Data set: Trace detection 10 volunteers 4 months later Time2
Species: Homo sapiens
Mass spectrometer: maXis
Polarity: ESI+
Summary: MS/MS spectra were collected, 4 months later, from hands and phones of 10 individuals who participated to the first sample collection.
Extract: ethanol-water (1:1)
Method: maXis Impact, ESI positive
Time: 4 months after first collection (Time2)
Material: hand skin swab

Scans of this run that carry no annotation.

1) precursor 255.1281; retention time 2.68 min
85.100 7
95.048 7
124.063 7
139.034 8
154.088 8
158.082 8
165.105 8
174.100 7
185.134 9
195.100 100
195.128 7
201.097 15
209.074 8
210.138 7
211.077 8
213.108 8
220.050 7
225.028 7
231.103 8
232.126 7
233.128 8
236.055 9

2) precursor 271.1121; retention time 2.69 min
101.063 47
115.075 36
125.030 43
127.110 41
147.116 39
169.095 48
169.118 37
173.059 45
192.073 39
193.084 39
206.081 43
209.109 37
212.107 43
212.165 59
213.111 47
227.105 43
230.111 53
237.083 37
247.095 100
253.166 42
260.046 42
260.099 39

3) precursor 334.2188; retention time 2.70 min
86.098 10
111.073 10
173.136 9
176.041 9
189.109 10
190.120 11
198.097 9
200.054 8
200.082 10
204.128 9
213.044 11
214.047 9
215.127 100
216.127 9
223.173 10
235.105 9
287.947 10
292.146 8
303.671 8
311.208 9
316.044 10
334.221 68

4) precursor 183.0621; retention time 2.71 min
83.045 33
97.966 31
107.082 36
111.042 30
123.043 80
124.045 32
127.081 34
129.059 34
137.095 34
138.044 31
140.041 35
141.959 39
151.004 31
151.071 33
155.069 100
161.051 32
162.050 28
164.083 30
169.069 35
171.041 32
172.063 34
174.053 34

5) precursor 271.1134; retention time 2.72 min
83.086 12
86.061 10
132.104 10
141.960 9
148.056 10
163.106 9
174.071 10
185.009 8
195.097 11
211.097 11
211.210 10
213.045 13
235.135 9
247.029 10
249.132 10
252.112 9
254.180 9
255.126 9
259.100 9
261.099 11
262.101 9
271.117 100

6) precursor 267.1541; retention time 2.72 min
111.010 6
111.117 6
121.028 6
121.098 6
130.064 9
137.131 6
145.097 6
151.072 6
155.084 6
170.077 10
187.072 9
189.058 10
189.095 11
198.058 6
207.095 6
219.097 6
221.149 6
234.093 6
249.112 87
249.148 10
250.113 13
267.156 100

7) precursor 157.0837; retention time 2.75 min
83.085 46
84.086 20
87.080 7
92.920 8
93.076 7
96.050 7
97.062 7
98.967 10
111.080 82
112.084 8
112.987 7
121.062 9
124.990 7
129.090 8
130.094 17
136.017 8
137.096 9
139.075 26
140.078 10
146.058 8
154.999 7
157.084 100

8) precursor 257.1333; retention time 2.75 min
107.082 10
111.088 8
112.086 8
113.060 7
116.072 8
165.088 15
177.163 8
179.070 9
179.103 8
197.080 28
198.083 8
209.100 10
231.059 18
233.081 8
235.114 9
236.098 10
237.129 9
239.081 8
241.110 8
250.085 9
255.085 11
257.136 100

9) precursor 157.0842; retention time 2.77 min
79.055 14
83.085 100
84.086 14
93.068 44
95.087 22
111.082 86
112.086 18
121.069 20
126.044 24
129.086 45
138.964 14
139.006 18
139.053 17
141.091 24
142.998 11
146.047 24
147.041 21
148.985 13
155.067 24
155.110 23
157.084 93

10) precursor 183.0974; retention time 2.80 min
95.050 12
97.968 25
101.949 10
112.950 10
117.984 10
123.043 17
127.038 10
130.048 11
131.058 12
136.070 16
139.013 11
141.054 11
141.962 10
146.046 14
150.022 13
155.072 19
156.071 11
160.077 11
161.063 12
161.971 13
173.062 12
183.097 100

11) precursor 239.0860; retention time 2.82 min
111.081 11
120.080 33
121.084 11
125.095 20
147.031 12
147.058 14
154.061 13
157.055 16
157.982 11
176.099 14
182.089 13
183.073 12
187.061 13
192.098 35
193.120 12
195.097 22
203.109 12
206.032 11
221.043 12
223.134 16
235.088 12
239.090 100

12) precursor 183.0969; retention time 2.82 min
85.946 22
97.969 43
99.966 18
123.042 28
131.038 18
133.052 18
136.070 18
137.964 21
141.960 19
151.068 18
155.074 22
159.044 19
159.969 46
160.055 20
160.073 17
165.087 70
166.093 18
171.067 19
172.032 18
174.965 18
181.086 18
183.098 100

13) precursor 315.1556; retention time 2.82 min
109.106 34
130.060 39
137.135 36
149.060 100
150.061 47
153.059 48
156.108 31
160.050 32
165.081 33
166.083 49
176.985 31
193.139 31
211.075 54
214.129 34
225.098 34
253.130 32
279.138 97
295.086 31
297.156 44
298.143 36
313.150 66
315.152 54

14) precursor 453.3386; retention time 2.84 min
114.093 5
149.056 3
155.076 3
181.046 4
209.163 9
210.164 4
211.099 4
223.175 3
226.193 7
227.081 5
251.124 6
262.039 3
267.151 5
316.132 3
322.034 3
322.250 14
340.245 4
435.332 24
436.334 8
445.757 3
451.246 8
453.343 100

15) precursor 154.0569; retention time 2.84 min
93.076 22
95.080 18
105.030 26
107.086 17
109.064 29
115.053 14
117.034 8
119.085 10
124.046 21
127.035 62
130.044 27
135.080 18
137.093 14
138.107 21
139.041 34
142.069 25
143.813 19
145.018 31
152.054 21
154.057 100

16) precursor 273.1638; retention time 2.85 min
86.055 6
89.057 5
90.066 8
102.068 6
110.974 6
133.086 10
134.101 6
140.107 6
155.097 6
161.058 6
172.134 6
176.067 7
184.068 6
194.128 7
195.117 7
213.044 6
220.085 7
221.140 6
225.055 7
251.108 8
264.138 6
273.167 100

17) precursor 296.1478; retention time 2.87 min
89.057 11
95.048 9
109.066 20
133.083 24
139.053 9
155.097 24
164.101 10
168.110 10
177.055 9
178.056 10
183.095 10
189.078 9
198.063 9
199.098 9
231.033 9
237.072 11
237.097 15
247.081 11
256.046 10
262.152 10
287.150 11
296.150 100

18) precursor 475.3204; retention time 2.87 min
102.110 6
159.114 6
211.076 6
217.107 6
239.064 5
240.163 5
257.104 5
265.139 5
269.168 5
297.147 9
321.155 6
371.137 6
382.102 6
382.845 7
399.153 5
433.235 6
435.168 6
443.532 6
452.111 6
472.695 6
473.185 10
475.324 100

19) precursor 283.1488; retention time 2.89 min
99.043 25
110.097 29
114.093 47
121.070 34
123.043 100
124.046 36
144.075 26
153.089 25
158.016 26
161.101 25
163.077 29
167.046 26
167.064 45
181.049 38
196.068 24
207.027 36
207.104 27
219.053 27
225.114 39
240.997 25
265.070 39
267.167 71

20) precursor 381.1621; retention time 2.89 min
99.060 12
121.038 24
121.964 11
139.046 14
161.099 12
181.070 10
207.062 18
233.113 12
249.143 17
277.141 11
285.137 16
291.137 10
296.081 12
310.082 11
327.124 15
345.139 21
346.150 13
347.675 10
363.155 78
364.159 35
379.200 12
381.165 100

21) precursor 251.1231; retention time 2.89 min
90.975 18
119.080 31
124.070 20
133.084 19
154.118 15
157.092 16
175.044 19
175.078 15
177.038 17
177.128 17
186.039 17
186.099 16
193.089 16
194.039 17
207.062 15
209.094 16
209.117 18
210.074 20
228.782 19
229.116 19
230.108 16
251.122 100

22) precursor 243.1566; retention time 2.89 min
109.064 32
125.093 64
127.112 32
143.107 100
149.092 32
151.116 37
167.105 36
170.064 40
178.030 45
180.107 43
181.115 34
183.102 41
189.051 49
191.087 32
192.065 38
195.044 36
215.062 33
225.108 62
225.151 63
227.183 40
236.100 35
237.129 38

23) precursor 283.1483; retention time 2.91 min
97.040 20
123.042 34
127.000 21
137.093 21
154.101 26
169.064 20
181.049 32
182.145 23
187.140 24
188.119 22
201.008 21
209.034 24
215.052 24
223.092 26
223.141 22
241.093 21
245.099 23
247.053 24
264.076 22
267.171 38
270.058 60
283.145 100

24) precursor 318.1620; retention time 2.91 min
89.060 9
91.070 5
104.998 5
133.082 5
152.035 5
159.094 8
175.100 5
177.054 8
179.096 5
186.985 5
205.094 5
207.073 6
235.163 5
236.085 5
267.047 5
273.131 5
287.085 5
305.101 7
307.093 5
312.854 6
314.100 6
318.165 100

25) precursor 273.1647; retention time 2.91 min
95.048 9
107.070 9
120.086 8
123.083 9
125.092 18
151.045 9
153.057 9
175.102 14
181.049 9
185.015 10
193.123 9
195.102 11
201.006 10
237.117 10
238.163 11
249.053 11
254.148 9
255.200 10
262.065 11
262.136 9
263.068 9
273.168 100

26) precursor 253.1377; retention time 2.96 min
81.067 40
95.050 40
97.063 59
120.090 35
125.081 50
135.083 37
156.029 43
170.043 42
183.090 35
191.051 48
191.142 43
193.085 56
194.941 49
203.055 41
207.100 100
209.080 36
211.065 38
215.024 44
226.155 46
234.096 44
235.126 44
238.812 64

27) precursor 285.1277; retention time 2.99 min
84.078 12
99.087 11
100.077 11
101.055 11
107.047 12
133.101 12
149.128 14
159.114 11
162.060 13
183.101 14
195.050 13
211.079 11
238.144 16
241.114 11
255.098 13
261.009 11
265.248 11
268.186 12
275.094 13
276.150 13
276.175 11
285.129 100

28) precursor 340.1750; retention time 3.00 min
80.052 4
89.057 5
107.084 3
111.071 4
133.085 6
140.144 3
147.116 4
153.067 3
155.098 4
156.056 3
177.112 4
181.052 6
199.124 5
219.135 4
221.137 5
245.124 3
250.056 3
309.109 3
323.201 3
324.245 4
338.170 7
340.178 100

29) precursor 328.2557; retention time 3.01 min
114.092 94
115.094 20
133.085 20
137.059 15
151.076 22
163.073 13
166.089 20
181.047 27
191.049 11
196.021 11
197.107 10
198.152 17
217.078 11
227.176 28
228.156 17
277.046 11
295.127 13
295.161 11
309.167 12
317.691 11
319.151 11
328.258 100

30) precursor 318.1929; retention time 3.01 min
89.058 100
99.044 34
101.059 36
124.080 35
133.085 94
155.107 37
172.061 41
177.109 37
181.049 56
199.124 37
207.113 43
230.024 36
232.133 37
258.080 38
259.109 41
267.180 41
277.082 42
281.112 39
283.178 40
299.206 37
308.088 38
318.192 69

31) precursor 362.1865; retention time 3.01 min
122.035 38
131.050 17
133.065 27
135.080 16
137.059 100
147.080 26
157.060 22
163.074 40
182.050 16
199.126 16
207.093 16
210.117 18
236.110 19
239.079 15
250.088 23
253.045 17
295.139 23
327.161 40
328.162 41
345.139 18
353.134 19
360.210 15

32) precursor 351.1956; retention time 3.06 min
86.059 27
89.057 72
93.072 32
114.091 37
133.084 38
139.051 25
144.074 77
153.990 25
166.089 64
177.121 30
178.109 25
185.069 25
188.101 27
229.144 35
232.123 28
254.141 25
309.025 25
310.091 100
310.173 32
319.090 43
349.181 40
349.246 29

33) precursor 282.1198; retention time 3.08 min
86.092 57
95.085 53
97.102 71
125.095 55
126.100 58
155.108 55
171.098 73
190.010 52
207.113 69
218.161 54
227.059 91
227.123 100
236.109 55
244.728 57
245.069 90
246.146 88
247.134 80
249.084 61
252.069 60
258.136 59
265.142 57
282.122 65

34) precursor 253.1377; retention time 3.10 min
107.051 3
123.116 3
133.052 5
133.970 3
144.102 3
159.066 4
165.125 3
170.046 4
173.059 3
193.048 3
194.994 3
199.107 3
199.829 3
213.009 3
216.149 3
217.124 3
221.054 4
223.071 3
235.104 6
235.145 3
242.117 4
253.141 100

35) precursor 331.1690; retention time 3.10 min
107.051 4
137.062 6
138.055 4
150.066 5
162.057 5
163.075 6
183.154 4
184.036 4
193.042 7
227.048 5
232.068 5
236.063 4
253.142 6
256.027 4
256.059 4
269.126 4
273.169 8
310.087 14
321.145 5
325.058 5
329.155 4
331.174 100

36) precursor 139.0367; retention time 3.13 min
93.029 8
93.068 11
97.991 10
111.083 10
116.970 6
121.028 100
121.922 7
121.971 6
122.030 23
132.037 11
139.037 77

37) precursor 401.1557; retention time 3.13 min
110.100 52
167.069 78
168.068 52
173.078 48
188.104 89
223.065 67
225.153 64
258.091 48
261.125 46
263.239 48
264.070 70
299.123 48
306.193 49
310.085 100
324.194 56
331.118 73
344.162 49
377.185 50
379.411 57
393.708 50
399.182 58
399.199 52

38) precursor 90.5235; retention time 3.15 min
79.017 100
80.311 15
88.021 78
90.520 43

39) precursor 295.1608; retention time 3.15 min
87.044 10
95.058 10
109.033 11
109.063 11
115.049 10
125.986 11
139.048 22
149.134 10
159.994 11
179.000 10
183.100 16
191.142 10
235.071 12
236.097 11
254.967 11
259.170 17
262.058 14
264.115 11
276.085 13
277.154 15
279.158 11
295.163 100

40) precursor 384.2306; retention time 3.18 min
89.059 40
97.061 27
102.066 48
113.058 21
124.080 30
133.085 100
139.051 22
146.092 35
155.100 57
159.117 31
175.069 23
177.113 97
195.094 27
199.126 45
211.095 35
241.022 25
243.150 21
281.098 21
365.218 21
375.089 21
382.182 31
382.655 24

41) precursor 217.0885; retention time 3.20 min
97.099 41
107.082 46
118.047 48
125.092 48
130.999 42
157.033 52
171.101 83
173.083 34
174.079 35
180.035 33
181.140 47
182.025 48
189.109 44
192.040 35
195.083 41
199.070 35
202.058 43
204.080 65
208.082 100
208.172 38
208.761 33
209.044 36

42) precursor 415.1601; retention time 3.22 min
89.059 48
114.091 54
133.085 81
144.076 49
166.088 67
175.092 38
177.110 44
188.100 52
210.119 23
211.098 31
221.145 31
227.060 100
232.125 38
239.132 24
245.070 49
263.083 45
273.183 28
305.143 25
355.173 30
413.200 32
413.301 24
415.164 62

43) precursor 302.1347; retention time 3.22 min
99.079 32
107.057 35
115.060 34
137.057 100
151.145 34
169.115 31
179.038 31
184.172 32
188.092 32
195.084 40
208.086 67
214.123 31
217.087 65
219.084 38
244.085 33
247.235 36
263.082 44
265.810 33
283.781 34
285.212 35
294.167 33
300.191 50

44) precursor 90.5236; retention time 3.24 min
79.016 48
88.006 52
88.022 100

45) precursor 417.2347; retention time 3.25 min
89.059 75
97.046 53
130.064 50
133.087 79
145.085 58
159.117 57
195.071 53
204.979 51
205.016 53
232.130 56
237.095 50
238.074 59
261.128 55
265.108 80
286.175 54
319.143 52
325.109 93
370.128 54
390.227 60
415.171 100
415.210 76
417.239 73

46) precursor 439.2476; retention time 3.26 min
89.060 80
133.085 92
144.074 52
166.089 58
177.111 44
188.102 78
191.139 20
199.100 21
210.113 40
219.129 21
221.132 25
232.127 58
241.139 23
249.147 29
253.148 23
254.140 39
271.079 21
345.157 26
365.111 20
428.254 30
437.246 67
439.250 100

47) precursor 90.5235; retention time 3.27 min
79.018 97
88.003 35
88.020 100
88.124 19

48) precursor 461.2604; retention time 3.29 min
89.060 79
133.084 83
144.074 58
166.088 100
177.112 73
177.139 19
181.044 19
188.101 76
210.114 85
219.123 25
221.139 38
232.126 60
251.108 20
254.140 70
257.079 28
276.154 28
290.072 28
299.182 19
357.221 28
421.743 20
439.101 30
461.265 75

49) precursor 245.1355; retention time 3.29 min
107.047 37
121.097 40
127.079 38
137.058 37
157.095 42
166.129 45
175.042 37
180.115 36
181.122 53
185.169 38
202.049 76
202.174 39
205.082 36
205.135 77
209.123 85
209.187 48
210.120 35
214.112 42
227.127 100
228.177 37
233.092 35
235.092 37

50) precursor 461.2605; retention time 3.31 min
89.060 39
90.062 38
133.084 100
144.075 40
166.089 60
174.129 23
177.116 73
181.043 27
188.104 68
221.135 25
232.129 49
233.078 49
253.137 40
282.130 23
343.111 22
388.113 23
405.248 33
417.240 30
430.221 22
458.737 23
459.269 32
461.258 55

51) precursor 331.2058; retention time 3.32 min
96.052 14
114.091 13
142.126 16
167.113 13
181.049 27
184.074 23
219.023 15
224.086 15
225.076 13
229.084 15
244.109 14
265.028 15
278.894 13
282.180 14
287.066 15
298.092 16
313.172 15
315.146 16
317.393 16
329.130 14
329.246 18
331.210 100

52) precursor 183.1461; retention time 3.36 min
105.068 32
117.024 30
120.040 25
136.049 27
138.999 28
139.105 27
143.052 32
143.960 25
152.054 35
152.848 26
155.068 30
156.138 99
157.142 26
159.046 47
161.038 28
165.127 34
169.051 36
172.073 29
172.097 31
180.013 31
180.038 34
183.149 100

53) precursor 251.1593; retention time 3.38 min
102.092 18
114.093 13
135.078 16
142.090 15
146.055 13
151.077 14
179.101 13
193.084 14
194.147 19
195.147 17
201.091 19
209.106 16
211.096 17
217.069 15
224.065 17
229.077 16
229.152 16
232.142 20
233.116 21
242.111 15
245.096 15
251.162 100

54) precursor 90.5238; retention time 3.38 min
77.019 34
79.014 33
88.024 100
89.001 19

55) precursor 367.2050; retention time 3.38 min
142.874 6
187.127 6
191.079 6
193.124 6
195.097 9
212.075 6
217.034 6
240.173 6
251.127 27
268.085 8
287.035 6
293.125 6
309.170 13
333.175 6
348.121 6
351.193 6
353.204 6
364.857 7
365.142 9
365.194 12
365.242 10
367.208 100

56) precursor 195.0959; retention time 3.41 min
113.060 8
117.071 12
125.094 12
129.029 16
134.044 18
136.072 13
138.068 10
139.991 17
149.063 11
159.082 6
159.114 16
161.094 15
162.060 11
163.047 11
163.075 10
164.055 15
172.024 9
174.084 17
181.056 8
187.124 18
193.045 13
195.096 100

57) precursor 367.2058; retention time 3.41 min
123.041 20
137.061 15
166.096 16
205.142 17
251.122 24
252.134 24
261.141 16
265.143 16
274.092 17
279.113 16
291.159 16
292.170 18
309.167 18
323.668 16
333.793 16
348.095 15
349.200 32
359.211 15
364.860 16
365.140 24
365.194 90
367.206 100

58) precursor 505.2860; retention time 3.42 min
125.094 77
133.085 92
134.087 83
144.071 80
163.066 75
181.046 86
181.115 75
188.102 95
195.103 79
198.879 76
231.060 77
249.150 88
277.059 81
277.092 88
281.180 76
295.147 100
340.157 98
412.039 87
425.228 79
479.143 79
502.256 81
502.323 83

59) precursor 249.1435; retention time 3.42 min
79.055 8
105.032 10
113.060 9
149.031 10
156.995 8
167.049 10
172.126 11
180.099 12
187.157 9
197.101 11
198.114 8
200.085 9
203.069 10
206.104 9
213.096 11
216.064 9
222.091 13
228.105 9
229.116 11
231.057 10
241.124 13
249.145 100

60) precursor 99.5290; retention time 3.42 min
88.001 70
88.033 100
97.006 34
97.032 79

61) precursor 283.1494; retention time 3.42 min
99.113 25
137.056 20
139.112 20
170.025 24
189.136 23
193.137 20
205.076 21
205.170 24
208.123 23
209.126 20
223.059 23
233.043 23
242.098 24
243.081 26
246.013 22
248.112 21
259.116 22
263.853 27
265.141 37
267.109 20
275.081 21
283.151 100

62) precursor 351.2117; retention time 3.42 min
84.078 5
114.088 7
131.035 5
179.155 5
193.095 5
193.139 5
207.105 5
223.178 6
226.068 5
235.090 24
241.068 5
269.123 5
270.126 5
283.101 5
287.073 5
294.140 7
333.206 11
337.878 6
348.972 5
349.158 10
349.195 16
351.212 100

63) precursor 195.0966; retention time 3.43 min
84.960 11
101.059 13
105.034 11
117.062 9
121.100 12
127.074 9
128.018 11
137.086 10
138.083 10
143.109 14
149.094 15
155.066 12
156.111 14
159.071 11
162.080 17
164.057 15
168.064 10
171.018 13
172.073 13
172.970 11
175.028 10
195.096 100
